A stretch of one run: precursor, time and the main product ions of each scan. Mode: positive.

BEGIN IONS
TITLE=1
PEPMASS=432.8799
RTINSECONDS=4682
208.9266 9
210.9351 8
318.9484 12
320.9123 100
322.8973 79
373.1787 3
375.2585 3
414.4323 4
415.2826 11
END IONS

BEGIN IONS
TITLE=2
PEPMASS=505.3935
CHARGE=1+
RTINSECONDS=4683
442.8974 11
445.2301 43
446.1556 18
447.1679 28
460.4804 12
469.4092 13
487.4086 100
488.3656 64
489.2623 11
496.5156 21
END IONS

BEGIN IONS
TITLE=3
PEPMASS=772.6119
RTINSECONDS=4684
184.0797 100
504.4705 7
631.6652 4
713.5634 11
714.8311 4
729.6311 6
733.5737 4
742.3472 6
754.7327 16
755.8202 12
END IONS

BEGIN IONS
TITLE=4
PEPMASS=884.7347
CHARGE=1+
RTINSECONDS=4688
184.0781 100
185.1501 5
510.3934 5
592.6491 8
627.7271 5
824.8232 7
825.8470 8
826.7777 7
866.4487 13
867.6375 7
END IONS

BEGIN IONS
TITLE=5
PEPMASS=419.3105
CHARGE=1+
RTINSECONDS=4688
109.0998 7
117.0681 8
135.0786 25
149.0211 100
207.9673 5
222.9725 7
266.9848 6
275.9712 6
360.8335 21
361.1695 12
END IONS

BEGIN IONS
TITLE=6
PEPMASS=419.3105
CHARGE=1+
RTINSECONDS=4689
85.0721 10
127.0391 53
148.9100 12
274.2593 11
275.0734 100
293.1266 43
359.1130 14
361.1552 7
401.2966 30
402.2688 8
END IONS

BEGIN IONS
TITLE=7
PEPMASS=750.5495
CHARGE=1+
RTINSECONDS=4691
184.0706 100
185.0742 18
186.0748 6
316.9001 3
361.2687 3
387.2838 6
398.9898 8
399.9912 9
400.9910 19
END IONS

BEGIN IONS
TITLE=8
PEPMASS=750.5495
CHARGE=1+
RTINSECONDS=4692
184.0425 66
364.3456 53
387.3814 26
390.3029 100
392.3814 27
609.6372 19
692.0403 55
692.8923 23
732.4965 87
733.6904 25
END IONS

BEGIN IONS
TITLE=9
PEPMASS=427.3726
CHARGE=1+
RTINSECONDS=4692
95.0843 5
101.0584 73
109.0995 6
111.0425 100
129.0528 48
185.1145 7
207.9606 9
234.1067 4
300.9495 8
312.9182 9
END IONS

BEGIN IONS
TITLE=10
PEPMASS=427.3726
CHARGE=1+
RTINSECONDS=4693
111.0680 4
129.0696 15
185.0155 5
269.1371 100
287.1312 29
315.2678 10
367.0876 10
369.1848 4
409.3293 17
410.2812 11
END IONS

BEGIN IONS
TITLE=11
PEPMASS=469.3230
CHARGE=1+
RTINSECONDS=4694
329.2219 19
409.2444 84
410.3896 48
411.3420 25
425.0223 22
426.0378 12
433.3662 17
439.4485 14
451.5150 100
452.3576 46
END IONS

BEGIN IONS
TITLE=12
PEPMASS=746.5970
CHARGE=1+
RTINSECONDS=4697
184.0184 100
547.4143 11
605.6132 46
686.7751 2
687.8960 3
703.4857 6
711.4822 2
727.7080 3
728.7992 8
729.7372 6
END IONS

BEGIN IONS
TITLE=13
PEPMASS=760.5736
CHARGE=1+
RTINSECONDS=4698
184.0423 100
281.0138 6
504.2100 4
505.2490 4
547.3761 4
619.6475 5
700.4596 5
702.6117 4
742.6110 8
743.6097 11
END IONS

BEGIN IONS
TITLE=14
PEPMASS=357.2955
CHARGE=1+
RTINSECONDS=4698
115.0374 100
123.1164 6
206.9666 7
224.9767 7
266.9966 6
287.0034 16
297.0929 7
314.9220 7
332.9333 8
339.2295 7
END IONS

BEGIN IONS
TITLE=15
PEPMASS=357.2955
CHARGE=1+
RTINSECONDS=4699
115.0704 32
133.0039 20
227.2242 13
245.0874 100
269.0807 10
297.1825 28
301.2435 9
315.2736 13
339.2422 73
340.1830 23
END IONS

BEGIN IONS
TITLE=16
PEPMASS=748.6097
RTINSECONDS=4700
184.0090 100
185.0601 9
364.2989 18
385.3994 6
607.6151 5
688.2815 4
690.4445 6
705.6544 3
730.5836 20
731.5748 11
END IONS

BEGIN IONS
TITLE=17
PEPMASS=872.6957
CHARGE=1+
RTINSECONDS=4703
184.0966 100
599.6036 8
608.5905 9
687.7921 16
812.5183 10
813.8240 13
837.9010 10
854.1362 8
855.0227 11
855.8077 35
END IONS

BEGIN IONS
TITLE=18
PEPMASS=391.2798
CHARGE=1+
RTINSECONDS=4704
71.0772 6
113.0524 27
148.9449 82
167.0186 18
259.8770 2
261.0597 21
279.1000 100
331.1329 3
333.0145 3
373.2917 7
END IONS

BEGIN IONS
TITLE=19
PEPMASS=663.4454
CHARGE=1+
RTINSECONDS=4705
439.1967 13
495.2587 100
551.3199 69
607.3817 17
END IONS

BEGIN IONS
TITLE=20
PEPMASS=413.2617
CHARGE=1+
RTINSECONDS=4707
255.1075 23
269.2089 15
301.2106 100
353.1281 29
354.2539 10
355.1489 24
370.9858 27
377.3404 13
395.2457 68
396.1854 14
END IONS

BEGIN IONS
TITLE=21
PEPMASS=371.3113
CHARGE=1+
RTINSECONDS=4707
101.0584 50
111.0426 89
116.9665 48
129.0528 63
147.0630 11
195.0332 100
268.2596 15
285.0052 19
285.9018 21
371.3112 10
END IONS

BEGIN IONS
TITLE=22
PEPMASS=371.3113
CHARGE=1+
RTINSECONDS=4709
111.0449 4
129.0363 26
146.9374 26
241.0138 30
259.1151 100
310.9232 9
313.0705 4
353.2031 21
354.1610 11
355.0289 33
END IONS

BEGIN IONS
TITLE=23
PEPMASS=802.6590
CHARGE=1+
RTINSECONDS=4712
184.0373 100
185.0006 6
473.4113 3
520.4703 2
619.6624 3
690.6216 3
730.5219 2
742.5195 3
759.8425 2
784.7283 11
END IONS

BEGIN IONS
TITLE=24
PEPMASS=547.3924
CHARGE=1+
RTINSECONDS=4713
192.9613 4
305.1003 100
323.1266 20
435.2769 53
487.2004 13
488.0049 3
489.1607 11
529.5112 24
530.4198 44
538.8230 3
END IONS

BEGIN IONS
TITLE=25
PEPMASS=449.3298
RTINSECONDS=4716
179.0045 16
290.2479 18
309.2487 9
389.1168 35
391.0077 73
406.0493 10
408.1147 13
413.4324 11
431.3661 100
432.4152 14
END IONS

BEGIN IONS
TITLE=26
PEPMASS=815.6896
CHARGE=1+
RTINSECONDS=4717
184.0667 87
184.8972 23
489.3282 13
559.1481 17
699.4485 11
755.7419 34
797.7871 100
798.5653 15
799.7168 12
806.3851 15
END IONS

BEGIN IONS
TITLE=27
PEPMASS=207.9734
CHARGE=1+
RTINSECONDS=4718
109.1028 11
115.9378 11
121.0172 12
136.9860 28
138.0695 9
148.0514 13
151.0956 54
161.0415 14
190.2070 100
191.0095 39
END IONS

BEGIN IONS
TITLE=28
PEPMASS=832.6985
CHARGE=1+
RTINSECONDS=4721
183.9806 100
185.0801 12
355.0472 8
503.1280 6
577.8728 4
772.6039 6
788.2017 5
789.6848 7
814.7527 24
815.6656 5
END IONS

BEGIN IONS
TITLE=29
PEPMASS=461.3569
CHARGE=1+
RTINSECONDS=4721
109.0996 9
137.9985 22
149.0212 40
161.9970 10
179.0242 23
222.9731 100
223.9746 36
224.9755 20
403.2255 9
459.1809 13
END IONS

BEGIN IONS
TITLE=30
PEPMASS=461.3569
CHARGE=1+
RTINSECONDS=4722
141.1631 23
289.1943 35
303.1416 18
321.2000 15
401.0893 82
403.2733 84
417.2662 24
419.4466 15
443.3506 100
444.3571 69
END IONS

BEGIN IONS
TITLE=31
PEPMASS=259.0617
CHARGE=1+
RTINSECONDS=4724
144.9200 17
158.9274 16
177.0857 22
199.0823 67
200.9781 18
217.1548 52
227.1098 55
231.1756 20
241.2313 100
242.2379 46
END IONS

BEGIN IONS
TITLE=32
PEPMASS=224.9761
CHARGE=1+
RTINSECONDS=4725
123.0166 20
149.0866 6
164.9480 8
168.1911 8
178.9973 16
182.2141 18
183.0623 20
189.1581 7
207.1488 100
208.1788 17
END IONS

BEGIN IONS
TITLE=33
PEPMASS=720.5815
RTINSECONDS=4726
183.9817 100
594.3672 5
660.2321 7
662.3516 8
684.9934 4
690.2279 5
701.9639 7
702.6309 23
703.6149 11
704.6617 4
END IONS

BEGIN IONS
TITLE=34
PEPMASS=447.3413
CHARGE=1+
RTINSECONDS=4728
102.1348 3
149.0211 100
205.9597 5
207.9640 5
222.9717 4
241.1732 3
264.9827 7
266.0009 5
341.9832 3
431.7000 3
END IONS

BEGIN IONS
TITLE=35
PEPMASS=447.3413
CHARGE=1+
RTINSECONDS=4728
85.1131 13
99.0410 12
141.0121 61
149.0413 5
289.1983 100
307.1360 29
386.9991 5
387.9455 4
429.3245 20
430.2946 10
END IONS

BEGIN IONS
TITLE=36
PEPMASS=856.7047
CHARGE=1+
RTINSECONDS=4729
184.0072 100
592.5547 3
673.6826 3
839.3484 3
END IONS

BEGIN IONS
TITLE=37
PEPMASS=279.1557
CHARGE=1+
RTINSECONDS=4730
95.0843 25
109.0998 26
149.0213 100
201.0423 18
205.9714 17
206.9704 19
218.9055 24
219.0365 58
222.9726 20
261.2160 21
END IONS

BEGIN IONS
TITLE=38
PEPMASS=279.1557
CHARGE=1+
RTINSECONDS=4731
149.1517 16
167.1926 12
205.0441 76
219.1237 41
220.9130 24
235.8575 12
237.0232 10
243.1922 15
261.2461 100
262.1455 23
END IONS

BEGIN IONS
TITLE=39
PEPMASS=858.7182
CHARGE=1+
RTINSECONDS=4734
184.0124 100
185.0393 8
798.8296 3
840.7141 8
841.6282 11
END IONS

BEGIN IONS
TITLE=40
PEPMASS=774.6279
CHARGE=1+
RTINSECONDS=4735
183.9840 100
184.9852 2
591.6635 2
708.1169 3
713.7915 3
714.6653 4
716.9750 4
731.6252 13
756.8062 6
757.5609 4
END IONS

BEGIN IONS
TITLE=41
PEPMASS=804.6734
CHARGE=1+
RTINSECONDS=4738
184.0248 100
186.0307 4
521.2269 3
591.3988 5
663.5741 5
745.5718 8
769.5712 3
785.6536 4
786.6748 14
787.6836 10
END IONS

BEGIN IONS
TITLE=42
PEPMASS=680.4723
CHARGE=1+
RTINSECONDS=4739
568.3884 13
619.7446 12
620.6356 13
622.1224 18
624.4834 38
635.0385 10
644.6078 18
662.4965 100
663.5381 53
671.2985 11
END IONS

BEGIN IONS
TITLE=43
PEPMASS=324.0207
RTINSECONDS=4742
263.9069 100
264.9021 55
266.0130 4
280.1794 3
281.2531 3
282.2187 3
296.2329 4
305.3267 6
306.1757 16
307.2120 4
END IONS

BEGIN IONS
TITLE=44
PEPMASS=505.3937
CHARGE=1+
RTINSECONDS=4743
349.3122 8
444.6723 15
445.2961 24
446.1424 19
447.2878 26
462.3565 8
487.3939 100
488.3167 62
496.2897 16
496.8947 13
END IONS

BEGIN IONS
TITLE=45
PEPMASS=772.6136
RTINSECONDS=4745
183.9644 100
631.3453 7
710.8301 6
712.9565 8
713.7086 6
719.4244 5
729.5750 14
754.8741 17
755.7369 6
756.4331 5
END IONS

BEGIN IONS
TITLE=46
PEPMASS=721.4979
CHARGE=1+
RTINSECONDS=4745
121.0630 6
124.9983 4
133.0840 11
147.0783 4
184.0706 100
185.0741 21
186.0751 4
207.9628 3
247.2021 12
291.2284 6
END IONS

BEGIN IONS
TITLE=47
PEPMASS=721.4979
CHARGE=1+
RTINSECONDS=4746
183.9890 12
291.2053 4
309.2797 3
662.5238 6
663.4948 6
664.3944 7
686.8160 4
704.5551 13
705.5160 100
713.2645 3
END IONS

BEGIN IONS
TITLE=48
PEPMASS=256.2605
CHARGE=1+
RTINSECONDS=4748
154.1069 9
168.0934 13
196.1088 35
198.1328 9
200.2335 7
214.0919 14
221.1827 9
224.1751 9
238.1159 100
239.1496 52
END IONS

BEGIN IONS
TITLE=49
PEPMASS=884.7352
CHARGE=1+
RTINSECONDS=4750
183.9726 100
185.1110 4
601.7900 6
701.6826 4
824.3199 12
825.2124 3
826.2698 4
866.2745 7
866.9802 7
867.7598 5
END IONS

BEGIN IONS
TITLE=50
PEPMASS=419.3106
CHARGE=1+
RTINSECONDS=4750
117.0681 6
135.0787 26
138.0001 6
149.0212 100
184.0694 6
222.9725 7
275.9682 8
318.9638 11
360.8339 30
361.1678 11
END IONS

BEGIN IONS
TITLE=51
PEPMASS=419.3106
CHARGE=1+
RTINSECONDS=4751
127.0619 54
148.9895 13
275.0796 100
293.1496 39
359.1306 16
361.1863 9
362.1901 3
377.1381 6
401.3003 31
402.3145 13
END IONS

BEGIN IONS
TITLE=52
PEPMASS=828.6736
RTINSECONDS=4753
184.0025 100
572.8387 11
645.7734 8
768.3162 6
769.5906 14
772.0361 6
801.3575 8
810.8868 17
811.6191 20
814.5518 8
END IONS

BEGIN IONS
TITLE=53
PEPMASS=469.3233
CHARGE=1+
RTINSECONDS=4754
329.1086 43
359.0450 28
391.1151 12
395.3654 14
409.1581 100
410.2478 39
411.2016 28
451.2006 87
452.3015 51
460.1330 14
END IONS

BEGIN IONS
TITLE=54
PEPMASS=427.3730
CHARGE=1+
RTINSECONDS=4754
101.0584 68
109.1000 6
111.0426 100
121.0993 7
129.0528 45
139.1092 6
185.1145 6
234.1103 7
300.9496 6
312.9188 9
END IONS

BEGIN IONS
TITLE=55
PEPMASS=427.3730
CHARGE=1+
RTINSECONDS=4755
111.0436 3
128.9810 12
141.0884 3
269.1449 100
287.1986 24
315.2610 10
367.0373 9
369.2016 5
409.3635 12
410.3027 8
END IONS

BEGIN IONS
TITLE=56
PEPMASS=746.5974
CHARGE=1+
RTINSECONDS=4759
183.9991 100
482.4753 4
547.3907 15
605.6766 34
688.4095 4
703.4645 4
727.8153 3
728.6655 4
729.6238 7
END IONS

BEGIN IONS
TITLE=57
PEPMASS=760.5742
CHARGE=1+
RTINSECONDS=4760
184.0010 100
281.0507 4
503.1367 3
504.2998 4
505.2078 6
547.4365 6
619.6521 4
702.3005 3
742.6671 10
743.7103 6
END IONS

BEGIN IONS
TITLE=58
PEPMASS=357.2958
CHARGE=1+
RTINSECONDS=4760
115.0373 100
207.9711 11
273.9728 8
287.0026 25
296.9161 10
314.9203 13
315.0081 8
332.9308 16
339.2503 11
357.2972 15
END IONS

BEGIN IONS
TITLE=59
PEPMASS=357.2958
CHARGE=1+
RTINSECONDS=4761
115.0082 30
133.0708 27
227.1365 33
245.1931 100
297.0611 16
299.1621 17
315.1478 18
321.2704 11
339.3275 63
340.2670 19
END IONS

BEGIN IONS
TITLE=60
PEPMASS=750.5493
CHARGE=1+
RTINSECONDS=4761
124.9984 2
184.0706 100
185.0740 22
186.0752 7
316.8982 4
361.2685 3
387.2845 8
398.9897 11
399.9914 10
400.9912 22
END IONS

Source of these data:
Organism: Homo sapiens
Mass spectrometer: LTQ Orbitrap Velos
Preparation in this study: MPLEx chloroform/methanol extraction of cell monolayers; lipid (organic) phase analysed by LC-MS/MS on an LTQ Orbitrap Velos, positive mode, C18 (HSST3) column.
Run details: material: cultured lung cells, lipid extract; extract: MPLEx chloroform/methanol, organic phase (lipids); strain: Calu-3; method: lipidomics LC-MS/MS, positive mode, C18 column, LTQ Orbitrap Velos; treatment: pandemic H1N1 influenza virus (Cal04); time: 0 h
Data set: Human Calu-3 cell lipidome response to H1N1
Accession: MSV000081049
